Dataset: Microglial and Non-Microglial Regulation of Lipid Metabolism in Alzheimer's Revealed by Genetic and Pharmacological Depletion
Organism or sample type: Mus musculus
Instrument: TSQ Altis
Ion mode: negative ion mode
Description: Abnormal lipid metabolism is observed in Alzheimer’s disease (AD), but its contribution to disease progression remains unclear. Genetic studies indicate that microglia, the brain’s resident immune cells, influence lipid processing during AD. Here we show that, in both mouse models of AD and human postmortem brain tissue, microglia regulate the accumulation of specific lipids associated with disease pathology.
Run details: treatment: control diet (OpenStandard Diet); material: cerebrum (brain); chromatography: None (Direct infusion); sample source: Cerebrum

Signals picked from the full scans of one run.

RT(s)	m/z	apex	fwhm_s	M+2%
12	769.8	6.2e4	9	-
12	854.3	5.7e4	10	-
12	676.1	4.6e4	6	-
12	922.8	4.4e4	11	-
13	743.3	1.1e5	10	-
13	760.6	1.0e5	13	-
13	822.2	8.1e4	10	-
13	752.7	8.0e4	11	-
13	608.2	8.0e4	9	-
13	807.5	7.9e4	12	-
13	637.2	7.8e4	10	-
13	616.2	7.6e4	6	-
13	732.9	6.7e4	8	-
13	649.5	6.7e4	15	-
13	858.7	6.6e4	10	-
13	780.1	6.6e4	10	-
13	821.3	6.5e4	15	-
13	965.0	6.1e4	6	-
13	957.2	4.4e4	13	-
13	915.2	3.6e4	10	-
14	744.5	1.3e5	22	-
14	779.4	1.0e5	22	-
14	723.2	8.6e4	8	-
14	619.9	8.4e4	12	-
14	847.4	7.7e4	22	-
14	713.9	7.5e4	6	-
14	621.5	7.5e4	11	-
14	859.2	7.4e4	10	-
14	632.3	6.9e4	8	-
14	654.1	6.7e4	4	-
14	700.1	6.5e4	18	-
14	946.2	6.5e4	13	-
14	906.5	6.5e4	8	-
14	943.5	6.3e4	12	-
14	625.4	6.1e4	17	-
14	703.3	5.5e4	12	-
14	684.1	1.1e5	9	-
14	651.8	8.7e4	13	-
14	730.2	8.0e4	11	-
14	941.5	7.5e4	16	-
14	604.1	7.5e4	9	-
14	742.9	7.1e4	6	-
14	638.0	6.9e4	31	-
14	852.8	6.9e4	9	-
14	606.3	5.8e4	6	-
14	740.2	5.6e4	6	-
14	891.9	5.6e4	6	-
14	943.7	5.4e4	12	-
14	935.8	4.9e4	10	-
14	904.0	4.0e4	16	-
15	707.0	1.0e5	7	-
15	631.4	8.8e4	6	-
15	712.9	7.2e4	7	-
15	623.9	7.1e4	9	-
15	668.9	7.0e4	25	-
15	611.8	7.0e4	10	-
15	705.0	6.8e4	22	-
15	811.9	6.8e4	17	-
15	991.5	6.6e4	7	-
15	825.3	6.5e4	9	-
15	916.1	6.5e4	4	-
15	838.0	6.2e4	7	-
15	683.1	6.1e4	5	-
15	870.5	6.0e4	10	-
15	897.9	5.9e4	4	-
15	814.9	5.3e4	9	-
15	987.4	4.9e4	17	-
15	677.7	4.2e4	6	-
15	996.4	4.0e4	12	-
16	716.6	9.0e4	14	-
16	754.5	8.7e4	15	-
16	659.0	8.5e4	14	-
16	709.9	8.2e4	12	-
16	698.0	7.9e4	21	-
16	647.1	7.6e4	23	-
16	655.4	7.3e4	10	-
16	629.0	7.0e4	10	-
16	760.2	6.2e4	14	-
16	803.9	6.2e4	17	-
16	869.6	5.2e4	6	-
17	684.9	1.0e5	6	-
17	675.8	9.0e4	23	-
17	663.9	7.6e4	23	-
17	602.3	7.4e4	13	-
17	697.1	6.4e4	7	-
17	859.6	6.2e4	7	-
17	931.3	5.7e4	3	-
17	925.5	4.4e4	12	-
17	923.1	3.8e4	22	-
18	640.3	9.7e4	3	-
18	738.6	9.5e4	13	-
18	642.0	9.0e4	19	-
18	603.6	7.7e4	6	-
18	986.9	7.0e4	3	-
18	895.3	6.3e4	18	-
18	980.0	4.7e4	7	-
18	912.0	4.7e4	8	-
18	968.5	4.5e4	10	-
18	830.7	3.9e4	6	-
18	775.4	1.2e5	18	-
18	888.4	1.0e5	8	-
18	698.8	9.5e4	10	-
18	808.7	8.9e4	10	-
18	612.3	8.3e4	4	-
18	768.8	7.9e4	6	-
18	821.7	7.8e4	10	-
18	712.3	7.8e4	6	-
18	723.5	7.4e4	6	-
18	857.3	7.3e4	16	-
18	736.0	7.0e4	15	-
18	813.5	6.9e4	15	-
18	605.5	6.8e4	8	-
18	800.7	6.8e4	7	-
18	618.4	6.5e4	25	-
18	649.9	6.3e4	11	-
18	614.1	6.2e4	6	-
18	662.4	6.1e4	6	-
18	947.2	6.0e4	10	-
18	979.3	5.6e4	22	-
18	918.9	5.3e4	27	-
18	949.8	5.2e4	17	-
18	899.9	5.2e4	19	-
18	819.8	4.9e4	7	-
18	913.1	4.4e4	19	-
19	796.3	1.1e5	3	-
19	663.1	8.5e4	22	-
19	615.0	8.3e4	31	-
19	820.2	8.2e4	22	-
19	645.9	7.3e4	16	-
19	682.3	7.3e4	10	-
19	672.9	7.3e4	11	-
19	689.3	7.1e4	17	-
19	897.0	6.6e4	18	-
19	781.5	6.5e4	16	-
19	826.3	6.3e4	12	-
19	865.7	6.3e4	11	-
19	975.5	6.2e4	10	-
19	901.1	4.9e4	4	-
19	860.1	4.9e4	6	-
19	956.9	4.8e4	13	-
19	959.8	4.7e4	21	-
19	991.2	4.4e4	3	-
19	930.7	4.4e4	9	-
19	963.6	3.3e4	6	-
19	898.4	3.1e4	5	-
20	683.6	9.1e4	27	-
20	818.4	7.7e4	19	-
20	696.7	7.4e4	13	-
20	648.5	7.3e4	11	-
20	787.7	6.4e4	17	-
20	666.4	6.1e4	10	-
20	871.9	5.8e4	6	-
20	955.2	5.3e4	14	-
20	804.9	5.2e4	3	-
20	997.6	4.7e4	5	-
20	903.7	4.5e4	11	-
21	834.0	1.1e5	5	-
21	656.0	8.5e4	33	-
21	849.0	8.5e4	5	-
21	772.1	8.4e4	9	-
21	811.2	7.7e4	26	-
21	652.2	7.0e4	14	-
21	844.2	6.9e4	7	-
21	843.2	6.7e4	22	-
21	759.3	6.5e4	8	-
21	967.4	6.4e4	6	-
21	697.6	6.1e4	10	-
21	935.4	4.8e4	37	-
21	998.3	4.3e4	4	-
21	893.4	4.2e4	10	-
22	888.7	1.4e5	11	-
22	600.9	1.3e5	8	-
22	617.9	8.6e4	18	-
22	646.7	8.6e4	14	-
22	863.6	8.3e4	22	-
22	658.9	8.0e4	16	-
22	626.1	7.8e4	15	-
22	661.2	7.3e4	11	-
22	629.5	7.2e4	6	-
22	832.0	6.1e4	7	-
22	900.6	5.7e4	12	-
22	749.4	1.1e5	14	-
22	601.8	9.4e4	13	-
22	628.8	8.3e4	22	-
22	619.4	8.3e4	6	-
22	673.4	8.2e4	12	-
22	616.3	7.4e4	10	-
22	624.2	6.6e4	10	-
22	671.1	6.4e4	28	-
22	939.4	6.0e4	4	-
22	936.9	5.4e4	8	-
22	873.1	4.8e4	8	-
22	915.1	4.3e4	3	-
23	685.3	8.7e4	17	-
23	890.4	8.6e4	10	-
23	634.8	7.9e4	20	-
23	741.8	7.5e4	7	-
23	832.9	7.3e4	8	-
23	812.9	7.3e4	14	-
23	672.4	6.8e4	21	-
23	852.2	6.7e4	19	-
23	855.3	5.7e4	12	-
23	988.1	4.5e4	16	-
23	995.1	4.5e4	9	-
24	658.3	1.1e5	22	-
24	760.6	9.4e4	8	-
24	605.0	9.2e4	24	-
24	633.0	8.3e4	17	-
24	642.9	7.9e4	20	-
24	701.9	7.1e4	35	-
24	845.0	6.7e4	14	-
24	857.5	6.3e4	11	-
24	902.5	5.4e4	28	-
24	867.1	5.3e4	3	-
24	779.9	5.2e4	9	-
24	977.8	5.1e4	21	-
24	898.0	4.8e4	5	-
24	989.7	4.7e4	12	-
24	932.0	4.4e4	6	-
24	830.2	4.3e4	11	-
25	700.6	1.1e5	20	-
25	617.1	9.3e4	25	-
25	669.3	8.8e4	10	-
25	781.0	7.9e4	30	-
25	738.2	7.8e4	6	-
25	798.9	7.6e4	22	-
25	702.4	7.1e4	24	-
25	831.1	6.3e4	10	-
25	910.1	6.0e4	19	-
25	932.7	5.5e4	10	-
25	721.5	4.9e4	14	-
25	982.1	4.9e4	10	-
25	877.1	4.8e4	27	-
25	871.2	4.6e4	13	-
25	870.1	3.9e4	15	-
26	684.4	1.3e5	10	-
26	643.7	7.3e4	11	-
26	739.8	7.0e4	15	-
26	611.4	6.6e4	13	-
26	714.4	6.2e4	14	-
26	805.9	6.1e4	5	-
26	712.8	6.0e4	6	-
26	892.0	5.2e4	6	-
26	881.1	5.2e4	6	-
26	985.8	4.9e4	4	-
26	732.3	4.3e4	10	-
26	987.3	3.9e4	4	-
26	764.9	1.0e5	11	-
26	781.9	8.6e4	9	-
26	762.9	8.5e4	6	-
26	673.0	7.7e4	7	-
26	816.3	7.0e4	31	-
26	631.9	6.9e4	15	-
26	858.4	6.9e4	25	-
26	799.4	6.8e4	8	-
26	878.1	5.6e4	9	-
26	829.4	5.3e4	6	-
26	868.8	5.3e4	7	-
26	925.0	5.1e4	14	-
26	961.6	4.7e4	21	-
26	990.8	4.6e4	11	-
26	938.6	4.3e4	19	-
27	774.9	1.1e5	8	-
27	601.3	1.0e5	7	-
27	715.8	7.1e4	10	-
27	652.7	7.0e4	9	-
27	635.4	5.8e4	9	-
27	856.1	4.9e4	12	-
27	933.7	4.8e4	14	-
27	969.5	4.7e4	23	-
27	894.7	4.6e4	15	-
27	979.4	4.3e4	29	-
27	982.5	4.1e4	9	-
28	726.6	1.7e5	30	-
28	728.2	1.1e5	7	-
28	613.3	6.9e4	4	-
28	730.9	6.8e4	16	-
28	660.7	6.7e4	6	-
28	677.4	6.3e4	7	-
28	995.6	5.5e4	6	-
28	699.2	5.5e4	9	-
28	958.1	5.3e4	9	-
28	667.6	5.3e4	11	-
28	936.4	4.3e4	10	-
28	867.7	3.6e4	6	-
29	709.3	1.0e5	12	-
29	804.5	7.0e4	10	-
29	866.1	6.5e4	9	-
29	770.1	6.3e4	11	-
29	868.1	5.4e4	9	-
29	949.2	4.7e4	27	-
30	678.6	1.5e5	6	-
30	722.8	1.0e5	14	-
30	841.9	7.6e4	9	-
30	620.1	7.6e4	22	-
30	701.2	7.6e4	18	-
30	825.5	6.9e4	12	-
30	735.1	6.2e4	6	-
30	944.2	4.8e4	14	-
30	902.0	4.7e4	6	-
30	931.0	4.4e4	13	-
30	875.9	4.0e4	4	-
30	993.8	3.6e4	6	-
30	631.2	8.4e4	18	-
30	716.8	7.7e4	6	-
30	773.5	7.5e4	32	-
30	831.6	7.1e4	8	-
30	632.5	7.1e4	10	-
30	683.1	6.8e4	6	-
30	634.6	6.3e4	9	-
30	604.4	5.8e4	9	-
30	809.2	5.5e4	7	-
30	970.4	4.6e4	7	-
30	921.4	3.9e4	7	-
30	871.5	3.6e4	15	-
31	796.9	1.0e5	11	-
31	891.1	5.9e4	21	-
31	984.0	5.4e4	14	-
31	698.5	5.2e4	24	-
31	935.9	4.2e4	5	-
32	678.0	9.7e4	14	-
32	699.5	8.5e4	18	-
32	718.3	8.2e4	14	-
32	608.3	7.2e4	8	-
32	778.1	6.8e4	10	-
32	625.5	6.7e4	9	-
32	779.1	6.7e4	8	-
32	828.5	6.6e4	6	-
32	806.5	6.5e4	6	-
32	704.1	6.2e4	11	-
32	843.5	6.0e4	12	-
32	652.0	5.8e4	14	-
32	827.5	4.8e4	9	-
32	925.6	4.8e4	4	-
32	907.2	4.6e4	6	-
32	960.5	4.3e4	10	-
32	975.7	4.1e4	19	-
32	956.3	4.0e4	10	-
32	917.9	3.6e4	8	-
32	947.6	3.5e4	6	-
33	644.2	6.9e4	19	-
33	668.5	6.1e4	10	-
33	985.6	4.6e4	10	-
33	872.2	3.5e4	11	-
34	723.5	9.7e4	21	-
34	725.1	7.9e4	6	-
34	866.6	7.7e4	14	-
34	909.3	6.7e4	8	-
34	818.0	6.7e4	10	-
34	754.2	6.4e4	13	-
34	616.8	6.1e4	5	-
34	760.3	6.0e4	6	-
34	876.6	5.7e4	30	-
34	854.2	5.3e4	18	-
34	789.8	5.1e4	7	-
34	983.1	4.8e4	13	-
34	951.9	4.4e4	13	-
34	919.3	4.1e4	9	-
34	663.0	9.1e4	10	-
34	727.1	8.8e4	6	-
34	832.1	8.2e4	6	-
34	788.2	7.5e4	7	-
34	970.0	6.4e4	5	-
34	908.4	6.0e4	19	-
34	611.5	5.6e4	9	-
34	974.6	4.8e4	9	-
34	937.7	4.4e4	6	-
34	995.0	4.4e4	5	-
34	870.6	4.3e4	4	-
35	603.1	1.0e5	29	-
35	738.1	7.9e4	10	-
35	641.3	7.4e4	12	-
35	910.3	6.8e4	5	-
35	888.3	6.1e4	7	-
35	786.9	6.1e4	7	-
35	965.5	5.4e4	12	-
35	973.0	5.2e4	16	-
35	981.2	4.7e4	21	-
35	977.3	4.7e4	5	-
35	969.2	4.2e4	11	-
35	991.3	2.7e4	10	-
36	862.9	7.5e4	6	-
36	655.6	6.8e4	10	-
36	991.8	5.2e4	24	-
36	901.5	4.7e4	10	-
37	674.9	1.0e5	24	-
37	605.5	7.5e4	5	-
37	650.7	7.4e4	7	-
37	700.9	7.0e4	8	-
37	682.9	6.7e4	8	-
37	703.3	6.6e4	15	-
37	766.0	5.7e4	8	-
37	945.3	4.5e4	5	-
37	963.7	4.2e4	18	-
37	918.9	4.0e4	14	-
38	822.9	7.5e4	18	-
38	892.3	6.8e4	28	-
38	695.2	6.7e4	34	-
38	742.5	9.1e4	42	-
38	711.4	7.3e4	17	-
